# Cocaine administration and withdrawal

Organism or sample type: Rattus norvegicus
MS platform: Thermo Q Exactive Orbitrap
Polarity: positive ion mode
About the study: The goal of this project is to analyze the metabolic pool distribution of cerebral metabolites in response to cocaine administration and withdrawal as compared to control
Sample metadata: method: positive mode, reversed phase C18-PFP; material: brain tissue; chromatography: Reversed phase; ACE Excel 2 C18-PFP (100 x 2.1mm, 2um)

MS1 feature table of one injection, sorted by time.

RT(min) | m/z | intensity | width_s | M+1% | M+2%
2.57 | 631.1 | 4.6e4 | 2 | - | -
2.57 | 556.3 | 4.4e4 | 3 | - | -
2.57 | 685.5 | 4.1e4 | 3 | 69 | -
2.57 | 558.3 | 3.9e4 | 5 | - | -
2.57 | 571.9 | 3.9e4 | 3 | - | -
2.57 | 445.1 | 3.7e4 | 2 | - | -
2.57 | 566.1 | 3.6e4 | 5 | - | -
2.57 | 864.2 | 3.4e4 | 2 | - | -
2.57 | 280.3 | 3.4e4 | 3 | - | -
2.57 | 563.1 | 3.1e4 | 4 | - | -
2.58 | 167.2 | 9.8e4 | 11 | - | -
2.58 | 596.1 | 7.8e4 | 2 | - | -
2.58 | 585.0 | 7.7e4 | 2 | - | -
2.58 | 596.9 | 7.0e4 | 3 | - | -
2.58 | 583.0 | 7.0e4 | 3 | - | -
2.58 | 418.1 | 6.8e4 | 3 | 30 | -
2.58 | 630.4 | 6.7e4 | 3 | - | -
2.58 | 564.7 | 5.9e4 | 1 | - | -
2.58 | 373.9 | 5.9e4 | 2 | - | -
2.58 | 581.9 | 5.7e4 | 2 | - | -
2.58 | 350.9 | 5.0e4 | 2 | - | -
2.58 | 561.0 | 4.9e4 | 3 | 48 | -
2.58 | 543.4 | 4.8e4 | 3 | - | -
2.58 | 580.9 | 4.7e4 | 3 | - | -
2.58 | 404.4 | 4.2e4 | 1 | - | -
2.58 | 760.5 | 4.1e4 | 2 | - | -
2.58 | 658.6 | 3.9e4 | 3 | - | -
2.58 | 541.9 | 3.4e4 | 3 | - | -
2.58 | 277.3 | 3.2e4 | 3 | - | -
2.59 | 598.5 | 1.2e5 | 6 | 48 | -
2.59 | 590.0 | 1.1e5 | 2 | - | -
2.59 | 110.2 | 1.0e5 | 2 | - | -
2.59 | 390.2 | 9.1e4 | 3 | - | -
2.59 | 444.5 | 8.2e4 | 4 | - | -
2.59 | 576.7 | 6.8e4 | 3 | - | -
2.59 | 367.1 | 6.5e4 | 3 | - | -
2.59 | 652.4 | 6.1e4 | 3 | - | -
2.59 | 316.1 | 5.5e4 | 3 | - | -
2.59 | 560.0 | 5.3e4 | 3 | - | -
2.59 | 274.0 | 5.0e4 | 2 | - | -
2.59 | 739.2 | 4.9e4 | 2 | - | -
2.59 | 384.2 | 4.1e4 | 3 | - | -
2.59 | 737.2 | 4.1e4 | 3 | - | -
2.59 | 638.1 | 4.0e4 | 3 | - | -
2.59 | 406.2 | 4.0e4 | 3 | - | -
2.59 | 656.7 | 3.9e4 | 4 | - | -
2.59 | 701.4 | 3.5e4 | 4 | - | -
2.59 | 845.4 | 3.3e4 | 5 | - | -
2.60 | 592.9 | 1.2e5 | 3 | - | -
2.60 | 385.8 | 9.2e4 | 2 | - | -
2.60 | 596.6 | 8.3e4 | 3 | - | -
2.60 | 373.3 | 6.0e4 | 3 | - | -
2.60 | 622.9 | 5.4e4 | 2 | - | -
2.60 | 245.0 | 4.6e4 | 3 | - | -
2.60 | 587.6 | 4.3e4 | 5 | - | -
2.60 | 741.6 | 4.2e4 | 3 | 71 | -
2.60 | 608.8 | 4.2e4 | 2 | - | -
2.60 | 651.7 | 4.1e4 | 3 | - | -
2.60 | 453.3 | 3.4e4 | 7 | - | -
2.60 | 669.2 | 3.4e4 | 3 | - | -
2.60 | 299.1 | 3.3e4 | 5 | - | -
2.60 | 813.2 | 3.2e4 | 7 | 71 | -
2.60 | 617.0 | 3.2e4 | 1 | - | -
2.60 | 735.2 | 3.1e4 | 3 | - | -
2.60 | 302.0 | 8.8e4 | 2 | - | -
2.60 | 584.1 | 6.7e4 | 4 | - | -
2.60 | 341.4 | 5.3e4 | 2 | - | -
2.60 | 629.4 | 4.6e4 | 4 | - | -
2.60 | 938.4 | 4.3e4 | 2 | 61 | -
2.60 | 681.8 | 4.0e4 | 3 | - | -
2.60 | 633.1 | 3.3e4 | 4 | - | -
2.60 | 454.4 | 3.2e4 | 5 | - | -
2.60 | 287.1 | 3.0e4 | 5 | - | -
2.61 | 796.7 | 7.5e4 | 2 | - | -
2.61 | 319.1 | 5.8e4 | 4 | - | -
2.61 | 315.3 | 4.6e4 | 3 | - | -
2.61 | 401.0 | 4.5e4 | 5 | - | -
2.61 | 790.4 | 3.8e4 | 6 | 56 | -
2.62 | 481.2 | 1.3e5 | 3 | - | -
2.62 | 217.2 | 1.1e5 | 2 | - | -
2.62 | 523.7 | 8.7e4 | 2 | - | -
2.62 | 393.2 | 6.8e4 | 4 | - | -
2.62 | 593.4 | 5.9e4 | 1 | - | -
2.62 | 474.8 | 5.8e4 | 2 | - | -
2.62 | 152.2 | 4.4e4 | 14 | - | -
2.62 | 571.0 | 4.0e4 | 4 | - | -
2.62 | 291.2 | 3.9e4 | 2 | - | -
2.62 | 318.2 | 3.8e4 | 3 | - | -
2.62 | 947.3 | 3.7e4 | 3 | - | -
2.62 | 607.8 | 3.4e4 | 3 | - | -
2.62 | 611.8 | 3.2e4 | 4 | - | -
2.62 | 325.3 | 3.1e4 | 2 | - | -
2.62 | 710.8 | 8.2e4 | 2 | - | -
2.62 | 195.1 | 7.7e4 | 8 | - | -
2.62 | 785.2 | 4.3e4 | 4 | - | -
2.63 | 486.1 | 7.6e4 | 3 | 33 | -
2.63 | 908.5 | 6.6e4 | 3 | - | -
2.63 | 607.4 | 5.9e4 | 4 | - | -
2.63 | 400.4 | 3.1e4 | 5 | - | -
2.63 | 455.2 | 3.1e4 | 4 | - | -
2.64 | 610.7 | 8.0e4 | 2 | - | -
2.64 | 568.3 | 5.6e4 | 3 | - | -
2.64 | 762.9 | 4.7e4 | 2 | - | -
2.64 | 158.3 | 4.2e4 | 2 | - | -
2.64 | 532.6 | 3.8e4 | 5 | - | -
2.64 | 479.3 | 3.4e4 | 5 | - | -
2.64 | 859.2 | 3.1e4 | 6 | - | -
2.64 | 717.5 | 8.3e4 | 3 | - | -
2.64 | 892.9 | 7.6e4 | 2 | - | -
2.64 | 443.0 | 6.8e4 | 2 | 45 | -
2.64 | 340.2 | 4.8e4 | 2 | - | -
2.64 | 333.3 | 4.6e4 | 2 | - | -
2.64 | 911.1 | 4.3e4 | 4 | - | -
2.64 | 712.4 | 4.0e4 | 4 | - | -
2.64 | 577.9 | 3.8e4 | 2 | - | -
2.64 | 668.9 | 3.7e4 | 3 | - | -
2.64 | 321.2 | 3.2e4 | 2 | - | -
2.65 | 414.7 | 1.4e5 | 2 | - | -
2.65 | 956.1 | 7.2e4 | 2 | - | -
2.65 | 711.9 | 7.1e4 | 5 | 40 | -
2.65 | 194.2 | 6.0e4 | 4 | - | -
2.65 | 829.0 | 5.2e4 | 2 | - | -
2.65 | 932.0 | 5.0e4 | 3 | - | -
2.65 | 644.2 | 4.0e4 | 2 | - | -
2.65 | 538.6 | 3.9e4 | 3 | - | -
2.65 | 948.7 | 3.8e4 | 3 | 41 | -
2.65 | 439.3 | 3.1e4 | 4 | - | -
2.65 | 602.5 | 3.1e4 | 8 | - | -
2.66 | 899.9 | 8.4e4 | 2 | 15 | -
2.66 | 720.2 | 7.8e4 | 2 | 49 | -
2.66 | 600.4 | 6.3e4 | 2 | - | -
2.66 | 663.3 | 5.3e4 | 3 | - | -
2.66 | 514.8 | 4.9e4 | 3 | 45 | -
2.66 | 311.3 | 4.3e4 | 3 | - | -
2.66 | 312.3 | 3.4e4 | 2 | - | -
2.66 | 725.1 | 1.3e5 | 2 | 20 | -
2.66 | 580.3 | 1.2e5 | 2 | 17 | 25
2.66 | 569.0 | 9.6e4 | 3 | - | -
2.66 | 327.3 | 6.3e4 | 2 | - | -
2.66 | 775.3 | 3.5e4 | 2 | 61 | -
2.66 | 729.6 | 3.4e4 | 4 | - | -
2.66 | 966.0 | 3.4e4 | 3 | - | -
2.66 | 427.5 | 3.3e4 | 2 | - | -
2.66 | 460.0 | 3.1e4 | 4 | - | -
2.66 | 349.3 | 3.1e4 | 2 | - | -
2.67 | 295.2 | 1.0e5 | 2 | - | -
2.67 | 569.7 | 7.6e4 | 4 | - | -
2.67 | 600.0 | 5.3e4 | 4 | - | -
2.67 | 691.6 | 4.5e4 | 2 | - | -
2.67 | 930.4 | 4.0e4 | 4 | - | -
2.68 | 209.2 | 9.4e4 | 2 | - | -
2.68 | 468.6 | 4.6e4 | 2 | - | -
2.68 | 837.2 | 4.6e4 | 3 | - | -
2.68 | 144.2 | 3.5e4 | 5 | - | -
2.68 | 784.6 | 3.5e4 | 2 | - | -
2.68 | 852.8 | 3.2e4 | 3 | - | -
2.68 | 375.1 | 1.4e5 | 2 | 23 | 11
2.68 | 502.4 | 1.4e5 | 3 | 26 | -
2.68 | 836.6 | 7.7e4 | 3 | - | -
2.68 | 162.1 | 5.0e4 | 8 | - | -
2.68 | 224.2 | 4.5e4 | 3 | - | -
2.68 | 579.7 | 4.0e4 | 4 | - | -
2.68 | 570.1 | 3.8e4 | 8 | - | -
2.68 | 794.2 | 3.5e4 | 2 | 63 | -
2.68 | 692.2 | 3.4e4 | 4 | 48 | -
2.68 | 234.1 | 3.3e4 | 13 | - | -
2.68 | 548.1 | 3.1e4 | 4 | - | -
2.69 | 195.9 | 1.2e5 | 8 | - | -
2.69 | 529.7 | 8.9e4 | 4 | - | -
2.69 | 705.3 | 5.5e4 | 2 | - | -
2.69 | 565.5 | 5.0e4 | 5 | - | -
2.69 | 690.3 | 3.6e4 | 3 | - | -
2.69 | 638.8 | 3.4e4 | 5 | - | -
2.70 | 651.0 | 1.4e5 | 3 | 36 | -
2.70 | 403.2 | 5.4e4 | 2 | 44 | -
2.70 | 564.0 | 9.9e4 | 2 | - | -
2.70 | 670.8 | 3.3e4 | 2 | - | -
2.70 | 662.4 | 3.3e4 | 3 | - | -
2.71 | 651.4 | 7.2e4 | 4 | - | -
2.71 | 672.7 | 6.2e4 | 2 | - | -
2.71 | 504.6 | 4.7e4 | 2 | - | -
2.71 | 718.5 | 3.8e4 | 2 | - | -
2.71 | 262.2 | 3.5e4 | 2 | - | -
2.72 | 644.0 | 1.3e5 | 2 | - | -
2.72 | 429.7 | 9.4e4 | 2 | - | -
2.72 | 700.1 | 8.3e4 | 3 | - | -
2.72 | 588.0 | 7.5e4 | 2 | - | -
2.72 | 450.0 | 7.4e4 | 3 | - | -
2.72 | 673.9 | 6.7e4 | 3 | - | -
2.72 | 539.7 | 6.6e4 | 3 | - | -
2.72 | 674.7 | 6.5e4 | 3 | - | -
2.72 | 212.2 | 4.8e4 | 2 | - | -
2.72 | 528.8 | 3.9e4 | 4 | - | -
2.72 | 578.1 | 3.5e4 | 3 | - | -
2.72 | 597.9 | 9.8e4 | 2 | 28 | -
2.72 | 898.7 | 6.9e4 | 4 | - | -
2.72 | 903.1 | 5.9e4 | 2 | - | -
2.72 | 644.6 | 5.9e4 | 3 | 50 | -
2.72 | 535.8 | 4.4e4 | 3 | - | -
2.72 | 815.7 | 4.0e4 | 3 | - | -
